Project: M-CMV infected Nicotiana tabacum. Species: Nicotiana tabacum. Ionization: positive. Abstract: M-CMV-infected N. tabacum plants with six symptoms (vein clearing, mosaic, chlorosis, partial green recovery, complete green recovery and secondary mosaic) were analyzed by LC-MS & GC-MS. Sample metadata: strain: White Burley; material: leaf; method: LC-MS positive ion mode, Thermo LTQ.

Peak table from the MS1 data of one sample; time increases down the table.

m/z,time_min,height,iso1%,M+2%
268.0,0.55,1.8e4,-,-
392.5,0.55,1.7e4,-,-
283.0,0.55,1.7e4,-,-
275.9,0.55,1.7e4,-,-
513.2,0.55,1.6e4,-,-
400.7,0.55,1.5e4,-,-
561.4,0.55,1.5e4,-,-
690.9,0.55,1.5e4,-,-
192.2,0.55,1.5e4,-,-
593.1,0.55,1.5e4,-,-
920.8,0.55,1.4e4,-,-
539.2,0.55,1.4e4,-,-
658.4,0.55,1.4e4,-,-
682.0,0.55,1.3e4,-,-
806.0,0.55,1.3e4,-,-
882.0,0.55,1.3e4,-,-
473.6,0.55,1.3e4,-,-
843.7,0.55,1.2e4,-,-
999.7,0.55,9.2e3,-,-
579.4,0.55,9.1e3,-,-
569.9,0.55,8.9e3,-,-
155.0,0.56,4.7e4,-,-
573.0,0.56,4.2e4,-,-
276.8,0.56,4.0e4,-,-
212.8,0.56,3.4e4,-,-
646.0,0.56,3.3e4,42,-
347.9,0.56,3.2e4,-,-
268.7,0.56,3.1e4,-,-
518.1,0.56,3.0e4,-,-
674.8,0.56,2.8e4,67,-
489.9,0.56,2.8e4,-,-
230.9,0.56,2.7e4,-,-
678.7,0.56,2.5e4,-,-
484.7,0.56,2.5e4,-,-
659.9,0.56,2.4e4,-,-
360.9,0.56,2.4e4,-,-
612.3,0.56,2.3e4,-,-
856.5,0.56,2.3e4,-,-
645.0,0.56,2.3e4,-,-
706.3,0.56,2.2e4,-,-
